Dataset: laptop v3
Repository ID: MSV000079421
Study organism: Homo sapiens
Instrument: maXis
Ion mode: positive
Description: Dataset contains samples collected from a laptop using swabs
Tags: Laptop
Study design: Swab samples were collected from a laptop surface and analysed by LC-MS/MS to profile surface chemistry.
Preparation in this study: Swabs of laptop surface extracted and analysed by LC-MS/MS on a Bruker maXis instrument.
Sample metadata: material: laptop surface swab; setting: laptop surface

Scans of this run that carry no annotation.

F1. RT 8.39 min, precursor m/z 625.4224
173.1537/18
174.1563/8
185.1311/7
209.0789/6
231.1974/12
243.1787/7
289.2380/7
311.2142/6
345.2071/6
371.2407/10
622.4385/7
623.4084/10
623.4732/8
625.4210/100

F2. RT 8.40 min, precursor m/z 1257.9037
129.9901/6
151.0699/5
226.9514/7
287.8252/6
304.9822/5
309.9929/5
318.1298/5
322.9181/5
380.1183/6
401.9339/11
469.9379/5
631.2902/5
904.3253/5
1257.9064/100

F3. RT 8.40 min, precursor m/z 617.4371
107.9706/4
333.1693/14
333.2174/6
335.1766/5
359.2183/6
361.2234/8
429.2760/4
479.0820/5
561.4261/4
613.4660/5
614.4449/8
614.5057/5
615.4174/14
617.4387/100

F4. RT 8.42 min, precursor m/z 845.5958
401.9474/4
503.3762/4
531.3083/4
548.3425/4
563.3617/4
585.3444/5
601.4385/4
775.5713/4
779.6082/4
841.6059/4
842.6052/4
843.5770/15
844.0842/8
845.5956/100

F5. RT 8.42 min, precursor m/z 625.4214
115.1110/5
173.1523/15
211.0873/5
211.1191/5
243.1740/9
343.1772/6
487.3249/5
488.3618/6
557.4183/8
603.4183/7
622.4489/6
623.4312/14
623.4737/10
625.4210/100

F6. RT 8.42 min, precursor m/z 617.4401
290.1098/9
300.9184/9
307.2100/9
317.1660/16
329.1869/10
331.1628/16
333.1689/47
334.1737/10
335.1802/10
345.2046/11
363.2215/12
615.4294/23
615.8661/9
617.4390/100

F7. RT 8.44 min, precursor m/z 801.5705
158.9633/5
184.8925/3
226.9523/4
233.0842/3
515.3476/3
529.3489/3
545.3466/3
547.3566/3
561.4149/3
601.3872/4
602.3882/4
785.5414/3
799.5363/4
801.5710/100

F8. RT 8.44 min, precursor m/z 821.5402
226.9499/9
383.1624/7
495.2935/15
569.3600/7
604.3994/6
709.4133/16
710.4197/7
749.5172/6
767.5023/7
787.0389/9
818.5781/9
819.5502/11
819.6027/11
821.5417/100

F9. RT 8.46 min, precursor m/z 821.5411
109.0687/9
251.0258/10
265.9612/9
292.2010/9
327.2607/8
397.1830/8
495.2966/15
563.3575/10
613.4082/8
640.4528/8
710.4070/9
745.1431/10
819.6016/11
821.5428/100

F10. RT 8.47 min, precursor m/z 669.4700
226.9519/4
265.9631/5
362.9320/5
389.2319/4
415.3256/4
417.2255/5
429.2687/4
457.3294/3
640.4445/10
640.9545/7
666.4512/5
666.7836/5
667.4703/7
669.4676/100

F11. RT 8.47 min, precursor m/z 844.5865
125.0938/7
166.0883/7
172.0793/8
226.9503/25
337.1076/9
501.3305/8
808.5546/7
841.5143/13
841.5712/31
841.6081/18
841.9201/10
842.4022/8
842.5944/14
844.5841/100

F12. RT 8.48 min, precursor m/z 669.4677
226.9492/3
265.9612/2
311.3061/2
361.1901/2
389.2296/2
417.2210/3
640.4491/6
666.4891/3
666.5466/2
667.1163/2
667.4512/3
667.4921/3
667.5226/2
669.4667/100

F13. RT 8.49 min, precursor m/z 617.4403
99.0883/6
165.0928/6
182.0858/5
318.1705/6
333.1707/29
334.1664/6
359.2198/7
363.2116/12
582.4026/6
614.4657/6
615.4144/8
615.4589/7
615.6802/7
617.4383/100

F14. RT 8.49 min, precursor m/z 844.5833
129.9884/6
226.9513/16
423.2046/5
507.4176/6
601.4464/5
640.4371/5
664.5332/5
667.4634/6
780.5355/6
840.5587/7
841.5896/7
842.5835/11
843.0478/10
844.5814/100

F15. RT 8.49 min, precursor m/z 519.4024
103.8595/15
121.1026/14
155.0654/13
177.1478/13
217.1136/12
233.1110/18
235.1283/100
236.1335/16
252.1705/13
262.1576/12
516.7615/18
517.3962/20
517.4850/13
519.3955/38

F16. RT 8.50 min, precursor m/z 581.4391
158.9724/17
200.9560/17
209.1163/22
223.1295/21
226.9543/21
239.1267/21
241.0417/26
301.1349/20
321.1805/16
341.2272/16
397.3490/18
515.2392/16
579.4183/31
581.4377/100

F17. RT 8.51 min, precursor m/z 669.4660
158.9654/1
226.9537/2
362.9293/1
389.2226/1
391.2445/1
401.2469/1
415.3253/1
417.2206/1
640.9486/1
658.9095/1
666.4774/1
667.4625/1
667.9573/1
669.4658/100

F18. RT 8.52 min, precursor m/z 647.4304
157.1021/8
158.9687/10
177.1261/12
333.1836/11
340.2498/8
347.1770/8
361.1953/9
363.2247/11
390.2311/9
577.5020/9
581.4311/13
644.4564/27
645.4678/80
647.4373/100

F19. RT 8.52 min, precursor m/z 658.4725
107.9746/15
226.9457/22
255.1468/15
330.2448/21
377.2295/16
399.2196/25
401.2276/100
402.2310/45
543.3931/15
617.4313/15
655.4623/30
655.9518/16
656.5007/20
658.4742/64

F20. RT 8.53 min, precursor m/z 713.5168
129.9868/3
219.0591/4
226.9539/3
361.2328/3
371.1684/3
389.1927/3
415.2757/3
419.2218/3
431.2619/3
513.3470/6
514.3442/3
669.4630/3
711.5242/3
713.5162/100

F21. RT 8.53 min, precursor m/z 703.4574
226.9501/21
362.9296/7
365.1359/7
417.2181/4
430.9133/11
668.9633/5
669.4662/100
669.9662/92
670.4655/43
670.9697/12
671.4622/6
699.4680/7
700.4876/10
701.4959/25

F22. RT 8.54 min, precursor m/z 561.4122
108.9748/11
200.9554/8
226.9557/8
263.1570/8
284.2898/8
487.3644/8
500.4409/12
508.5968/9
524.3547/8
558.4529/8
559.3862/29
559.5200/13
559.8853/13
561.4092/100

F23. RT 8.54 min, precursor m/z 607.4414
95.0890/11
195.0681/18
205.0779/12
226.9498/14
265.9687/26
326.2995/11
365.1373/12
433.3536/12
585.0624/11
603.9065/13
604.4369/14
604.4527/12
605.4220/42
607.4339/100

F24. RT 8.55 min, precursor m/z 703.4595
226.9518/13
668.9690/4
669.4656/100
669.9650/78
670.4670/31
670.9706/10
701.4949/12

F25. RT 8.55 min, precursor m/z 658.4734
173.1522/52
185.1336/31
214.1545/31
231.1959/14
401.2272/100
402.2338/15
430.2868/16
487.3220/15
654.4459/12
654.9418/26
655.4407/19
655.9439/18
656.4728/13
658.4711/79

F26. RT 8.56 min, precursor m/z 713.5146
177.0546/11
219.0555/12
226.9527/13
265.9625/13
415.2932/16
431.2427/15
433.2065/10
631.4340/12
645.4834/12
669.4669/20
669.9660/12
710.6456/10
711.4563/10
713.5175/100

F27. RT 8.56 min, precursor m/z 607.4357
132.9872/20
226.9497/51
245.0806/17
329.2054/22
379.2070/17
402.9445/18
555.9258/17
560.3419/18
604.4689/24
604.7347/18
605.0663/18
605.4384/36
605.4742/35
607.4353/100

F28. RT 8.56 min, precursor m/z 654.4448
173.1535/29
185.1318/24
214.1530/32
226.9550/13
231.1927/10
243.1803/11
371.2340/17
401.2291/67
402.2331/22
650.4177/13
651.5149/34
652.5137/21
652.7601/11
654.4399/100

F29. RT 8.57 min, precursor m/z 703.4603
226.9503/5
668.4625/4
669.4661/100
669.9673/63
670.4672/26
670.9689/14
701.4983/6

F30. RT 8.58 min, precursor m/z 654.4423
117.0894/7
173.1542/19
185.1335/14
214.1512/9
225.1113/9
231.1927/10
311.2124/6
371.2357/12
401.2305/27
402.2240/9
651.5101/16
652.4376/9
652.5190/17
654.4422/100

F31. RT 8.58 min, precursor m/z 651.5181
200.9585/58
226.9510/91
271.1646/60
339.2511/100
393.2615/79
395.2686/62
399.2151/63
582.9198/57
631.4529/75
648.4434/81
648.4822/64
649.4423/74
649.4899/64
649.7541/62

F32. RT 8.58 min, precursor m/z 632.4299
158.9630/24
226.9513/58
355.2792/14
362.9267/23
375.2546/13
430.9115/13
613.3890/11
629.3275/12
629.4766/47
629.7466/17
630.4383/21
630.4745/16
630.4919/21
632.4358/100

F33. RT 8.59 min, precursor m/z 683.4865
210.1437/12
267.1226/12
331.1527/13
401.2273/100
402.2324/29
403.2434/23
429.2509/26
613.3557/16
647.4448/14
676.7985/13
679.6882/14
681.4514/16
681.5583/15
683.4927/33

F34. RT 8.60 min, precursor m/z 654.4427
173.1551/14
185.1346/6
214.1555/15
231.1965/10
243.1773/8
371.2651/7
401.2292/46
402.2310/8
411.3593/12
427.2950/7
651.4644/7
651.5225/28
652.5252/16
654.4424/100

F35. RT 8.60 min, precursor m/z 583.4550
137.1217/17
158.9673/21
205.0840/14
218.8544/15
301.1707/19
305.1698/18
327.2274/15
329.2048/16
429.3617/15
539.2916/15
580.4372/16
580.6710/14
581.3961/24
583.4515/100

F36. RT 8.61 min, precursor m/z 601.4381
197.9751/4
226.9552/7
315.1541/10
317.1730/100
318.1742/21
319.1885/8
320.1894/5
345.1996/5
347.2130/6
362.9124/4
599.4283/11
601.4434/82

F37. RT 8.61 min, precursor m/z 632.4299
158.9613/40
226.9505/70
313.2770/19
362.9283/32
375.2167/14
430.9123/18
563.4273/15
576.8724/14
590.5840/15
611.7582/15
628.3958/16
629.4671/47
630.4800/32
632.4276/100

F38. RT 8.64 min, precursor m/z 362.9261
105.0342/37
106.0679/43
114.0950/37
123.0956/48
149.0265/42
158.9661/100
164.1183/37
229.9140/44
243.0971/76
275.2014/55
278.9948/39
297.1848/40
334.2293/46
351.4149/44

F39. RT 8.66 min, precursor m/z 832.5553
226.9514/14
362.9228/12
417.1028/11
566.8726/11
629.4498/11
764.5669/100
765.5706/46
766.5607/26
786.5419/15
828.5646/11
829.5199/14
829.5765/15
829.7117/9
830.6025/45

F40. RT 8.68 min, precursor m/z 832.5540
130.0003/18
226.9492/32
261.1926/17
265.9706/18
281.1478/20
546.2970/24
553.4033/25
764.5656/100
765.5702/62
766.5604/22
801.5610/20
829.5690/48
829.6340/20
830.5937/53

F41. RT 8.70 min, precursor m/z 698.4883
226.9487/7
311.2933/8
342.1024/5
362.9220/5
413.2136/4
417.2227/6
471.2757/5
498.8207/5
669.4636/27
669.9612/5
670.1346/5
694.9758/5
696.5063/11
698.4886/100

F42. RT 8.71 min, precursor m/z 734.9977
226.9510/16
426.2828/16
669.4673/40
669.9743/32
697.9678/23
698.4888/69
698.9930/21
699.5100/17
699.9933/22
702.5030/16
731.5372/46
732.4963/33
732.5634/20
735.0015/100

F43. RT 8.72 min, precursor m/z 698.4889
158.9926/2
173.1477/2
226.9525/8
362.9292/2
430.9228/2
582.0621/2
631.4672/2
669.4612/4
669.9686/4
695.4915/2
696.4581/4
696.4962/3
696.8815/2
698.4877/100

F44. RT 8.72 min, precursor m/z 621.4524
123.1199/7
182.9619/7
184.1014/7
211.0964/12
259.1879/8
267.0355/7
313.1830/9
323.1616/7
433.3387/8
553.3867/9
618.4394/9
618.5306/10
619.4568/40
621.4510/100

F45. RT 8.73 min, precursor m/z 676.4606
129.9882/20
142.9409/21
267.1200/17
337.1033/18
362.2024/20
366.1478/18
672.7993/27
673.1134/21
673.4769/47
673.7739/28
674.4529/24
674.4820/27
674.5131/34
676.4601/100

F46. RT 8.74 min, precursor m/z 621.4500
134.1459/4
153.0906/3
158.9648/3
164.9187/5
211.0927/10
363.2366/3
433.3420/7
434.3377/6
467.8498/3
618.3867/3
618.4357/8
619.4557/15
619.5592/4
621.4504/100

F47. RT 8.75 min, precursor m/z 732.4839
158.9620/9
226.9502/17
644.4279/8
672.9250/7
697.4818/15
697.9880/7
698.4855/86
698.9901/100
699.4878/23
699.9933/14
718.0508/7
729.5294/17
729.9890/7
730.5424/10

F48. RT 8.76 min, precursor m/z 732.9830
226.9489/9
265.9572/5
294.9511/6
644.4387/5
697.4729/11
697.9744/11
698.4852/100
698.9870/82
699.4891/36
699.9850/16
700.4872/7
729.5305/9
729.5438/15
730.5226/8

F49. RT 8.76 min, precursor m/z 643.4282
164.9210/18
185.1332/14
233.0762/100
234.0866/22
333.1656/17
334.1681/25
359.2154/19
385.2468/21
497.3192/14
574.4778/14
640.9465/19
641.4252/15
641.4715/18
643.4333/91

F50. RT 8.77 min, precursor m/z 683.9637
115.1099/14
173.1568/14
185.1366/10
214.1560/12
231.1950/10
243.1741/12
269.0974/10
271.9199/11
366.1368/16
401.2279/33
401.2862/10
681.4747/10
681.5522/13
683.9654/100

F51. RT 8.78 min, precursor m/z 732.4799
697.4824/4
697.9805/7
698.4869/100
698.9883/82
699.4910/36
699.9927/18
700.4861/4
729.5258/8
730.5221/4

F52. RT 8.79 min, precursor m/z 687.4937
115.1097/23
173.1548/59
214.1559/37
231.1924/18
233.1719/17
311.2180/22
401.2274/47
403.2426/20
683.9656/50
684.4709/100
684.9700/46
685.4370/59
685.4998/74
687.4964/33

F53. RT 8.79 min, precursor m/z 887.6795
158.9569/4
164.9175/6
226.9535/6
232.9160/5
345.2122/4
431.2798/4
601.3500/4
629.3895/4
631.4164/4
853.5109/4
884.6558/4
885.6342/4
885.6688/6
887.6772/100

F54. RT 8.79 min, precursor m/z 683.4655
173.1530/14
185.1338/11
214.1532/8
231.1942/24
267.1183/7
271.9188/12
347.2695/9
365.1375/10
401.2303/29
402.2387/14
641.2657/7
660.4713/9
681.5118/9
683.4688/100

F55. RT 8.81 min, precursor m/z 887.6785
164.9191/2
199.0908/2
226.9552/5
339.9051/2
365.1389/3
601.3207/2
601.3559/2
871.5409/2
872.5645/2
883.6115/2
884.5635/2
885.5706/2
885.6524/3
887.6785/100

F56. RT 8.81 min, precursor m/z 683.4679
115.1109/11
164.9186/6
173.1514/17
185.1324/12
214.1563/9
226.9548/11
231.2001/14
347.2734/6
401.2295/24
402.2361/13
403.2390/7
681.4554/10
681.4959/10
683.4662/100

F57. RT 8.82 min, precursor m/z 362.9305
92.9852/20
119.1060/39
139.1712/23
145.0258/21
158.9643/100
226.9501/48
243.0984/25
286.7764/20
290.1504/26
305.2039/20
317.2080/22
346.7213/22
347.2177/27
361.2057/27

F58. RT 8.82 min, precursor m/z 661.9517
140.0687/19
235.1285/21
265.9682/24
293.1694/20
320.2252/22
336.8872/20
403.2454/46
474.6691/24
489.7556/20
597.4275/26
636.0795/19
659.4842/55
659.9525/26
661.9510/100

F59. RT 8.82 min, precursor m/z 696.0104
693.1331/71
693.4817/85
694.4775/100

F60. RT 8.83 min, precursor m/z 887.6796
90.9752/3
158.9644/2
164.9195/3
226.9534/3
233.0870/3
265.9553/4
518.8732/2
603.3499/3
629.3987/4
632.4284/2
674.3583/2
884.6597/3
885.6541/4
887.6782/100

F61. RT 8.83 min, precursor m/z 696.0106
692.7870/100

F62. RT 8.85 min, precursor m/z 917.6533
226.9473/61
232.9050/20
265.9644/18
343.1903/16
430.9204/15
576.4745/14
631.4239/13
774.5131/14
913.2130/12
914.6369/14
914.6942/21
915.5971/22
915.6886/29
917.6558/100

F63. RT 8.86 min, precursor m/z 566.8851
90.9011/13
99.0424/13
141.8488/13
158.9654/44
159.9643/14
171.0314/15
205.0863/14
226.9507/100
227.9509/14
262.9847/15
335.1883/14
362.9259/42
563.4218/27
564.4333/33

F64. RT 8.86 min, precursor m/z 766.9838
226.9527/82
352.9135/14
362.9227/24
498.8918/17
698.4838/100
698.9797/66
699.4847/62
699.9897/16
763.5175/49
764.0280/34
764.1913/27
764.5236/42
765.0286/19
765.4571/18

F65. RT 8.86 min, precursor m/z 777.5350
226.9501/42
265.9525/22
366.1338/24
371.2241/16
698.4839/58
698.9945/35
699.4854/21
773.4990/16
773.5743/32
774.0483/24
774.5690/21
775.5377/31
775.6078/18
777.5374/100

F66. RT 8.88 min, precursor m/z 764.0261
158.9615/19
226.9524/22
362.9275/19
698.4849/100
698.9814/66
699.4798/40
727.9932/19
743.5436/16
746.5072/16
760.5442/28
761.5275/18
761.5455/16
762.5056/23
764.0172/67

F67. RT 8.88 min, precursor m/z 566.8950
97.1025/11
131.8817/11
158.9639/31
162.1389/11
211.1244/12
226.9501/100
227.9542/14
263.2264/11
283.1606/18
285.2121/10
362.9225/28
410.8820/12
563.4279/31
564.4268/25

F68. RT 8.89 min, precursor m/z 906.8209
129.9882/21
158.9614/51
226.0366/17
226.9505/100
265.9690/18
362.9268/19
498.8954/24
646.4415/18
700.4575/18
875.6205/17
903.6322/29
904.1167/18
904.5674/18
904.6569/22

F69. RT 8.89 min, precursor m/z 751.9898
226.9538/67
327.2299/24
409.2432/24
645.4321/29
654.8463/23
686.1717/27
698.4855/87
698.9904/57
699.4950/31
719.4938/50
747.5060/23
748.5040/38
749.5040/100
749.9961/27

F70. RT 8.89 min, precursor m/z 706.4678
158.9661/30
226.9524/89
294.9421/21
362.9226/23
365.1357/52
366.1352/19
430.9104/46
676.9621/21
682.1096/23
702.5003/28
703.5020/34
703.9678/22
704.5107/28
706.4762/100

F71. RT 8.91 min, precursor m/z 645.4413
93.9056/9
164.9201/11
166.0819/8
233.0737/67
234.0781/13
323.1878/8
333.1636/17
356.1699/9
361.1920/10
361.2414/11
643.0874/9
643.4418/13
643.4753/13
645.4434/100

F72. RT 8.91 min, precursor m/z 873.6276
158.9629/24
226.9519/69
265.9604/17
362.9301/17
401.9277/17
430.9171/19
534.4070/14
585.2959/19
698.9758/17
838.0436/18
871.6324/35
871.7032/14
872.0759/15
873.6172/100

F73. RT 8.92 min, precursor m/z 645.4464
107.0793/12
164.9226/15
233.0768/61
265.9626/15
333.1648/15
335.1657/15
360.2198/12
363.2138/14
389.2206/12
466.2873/12
642.4534/18
642.4932/14
643.4840/33
645.4529/100

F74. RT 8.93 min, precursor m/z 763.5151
191.0998/17
226.9515/17
698.4812/28
698.9753/23
726.9698/17
727.5017/17
728.0045/26
728.9800/18
744.1783/21
759.5591/20
760.0632/16
761.5236/16
761.5689/18
763.5184/100

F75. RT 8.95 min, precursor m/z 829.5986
129.9887/11
158.9650/14
226.9555/15
284.1957/8
447.2831/10
545.3455/11
660.4564/9
825.5860/11
825.6407/11
826.0693/12
826.6037/11
827.5903/21
828.0709/12
829.6013/100

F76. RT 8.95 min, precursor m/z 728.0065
262.2542/18
546.5317/14
593.4537/17
645.4418/13
685.4340/20
686.4517/14
698.4858/79
698.9849/55
699.4838/13
705.8154/12
725.5203/20
725.8289/13
726.4973/55
728.0076/100

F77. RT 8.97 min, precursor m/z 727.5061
262.2537/6
528.5095/5
546.5233/5
685.4355/7
686.4379/5
698.4840/13
698.9906/6
708.5817/7
723.5276/4
724.8300/4
725.1670/9
725.5032/7
725.8347/9
727.5048/100

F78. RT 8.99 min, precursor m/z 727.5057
226.9529/2
262.2514/2
685.4308/3
686.4297/2
698.9865/2
723.5491/2
723.5742/2
724.8350/4
725.0149/2
725.1785/4
725.5039/2
725.5116/3
725.8303/3
727.5057/100

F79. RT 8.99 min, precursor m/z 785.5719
132.9868/14
226.9523/17
298.2683/11
345.2057/14
353.2267/13
499.2747/12
501.2767/20
530.3304/11
557.3880/11
608.5546/10
609.5613/10
749.5024/11
783.5452/11
785.5676/100

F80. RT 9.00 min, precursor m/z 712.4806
129.9901/10
226.9516/32
265.9604/30
304.9714/13
687.1286/10
688.7778/10
689.8220/13
693.1229/12
695.2382/11
709.4841/14
709.5051/13
710.4897/23
710.9761/18
712.4811/100

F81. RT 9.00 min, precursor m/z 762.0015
226.9536/15
430.9070/10
726.4965/18
727.0030/21
727.5102/95
728.0054/100
728.5043/35
729.0162/24
729.4900/11
737.0718/11
758.5275/16
758.9671/13
758.9962/12
759.5382/33

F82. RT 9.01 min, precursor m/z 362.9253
158.9651/100
193.0896/24
226.9494/88
243.0961/21
267.9249/27
305.1613/22
316.1663/21
317.9332/20
329.2239/21
332.2089/22
361.1614/21
361.2017/22
361.2357/44
361.2773/20

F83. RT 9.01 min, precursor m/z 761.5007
129.9912/6
226.9513/7
727.0093/7
727.5100/100
728.0078/70
728.5089/27
729.0123/17
729.5133/8
757.5544/6
758.5019/7
758.5859/9
759.0499/7
759.5071/6
759.5542/12

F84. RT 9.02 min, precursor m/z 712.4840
223.0961/8
226.9507/7
265.9680/8
660.4529/7
686.4688/9
686.4987/8
691.4451/10
692.4579/9
694.7905/7
695.2361/9
709.4296/10
709.5369/10
710.5360/10
712.4838/100

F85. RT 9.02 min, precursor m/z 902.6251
226.9528/61
265.9615/23
294.9328/19
362.9284/30
430.9140/43
498.8976/19
563.4250/26
566.8796/26
702.8679/22
898.6471/19
899.6367/46
899.7007/26
900.6896/46
902.6219/100

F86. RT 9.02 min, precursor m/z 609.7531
113.9695/16
127.8823/15
158.9675/16
261.2407/15
283.2716/15
301.1395/16
337.1250/16
354.2155/16
469.9377/15
500.5708/15
526.4386/15
589.3810/17
607.4576/21
609.7443/100

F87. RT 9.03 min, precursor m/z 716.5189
173.1518/40
214.1538/30
226.9527/49
231.2007/25
683.4680/24
692.1355/29
712.4824/100
712.9824/85
713.4894/60
713.6873/24
713.9863/37
714.4691/27
714.5383/70
716.5123/39

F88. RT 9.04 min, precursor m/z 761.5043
726.5059/5
727.5092/100
728.0091/56
728.5126/36
728.8279/4
729.0143/15
729.5060/5
757.5375/4
757.5928/4
758.5539/6
759.5671/6

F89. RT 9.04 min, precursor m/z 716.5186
173.1531/68
185.1343/28
214.1535/61
226.9538/28
371.2429/24
403.2455/26
692.1432/41
712.4858/72
712.9862/100
713.4897/72
713.5469/31
714.0011/34
714.5240/65
716.5286/24

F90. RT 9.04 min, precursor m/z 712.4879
173.1551/12
214.1549/18
231.1965/16
304.9776/13
427.2900/11
619.4512/13
686.4868/11
687.1448/11
689.9782/12
692.4595/22
709.4887/18
710.4749/14
710.5566/17
712.4835/100

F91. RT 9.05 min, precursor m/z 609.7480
130.0006/13
158.9650/13
161.0225/13
205.1983/16
227.9703/13
265.9605/15
267.1754/19
269.1716/22
277.1280/14
366.1428/13
585.7095/13
607.1300/16
607.4637/26
609.7455/100
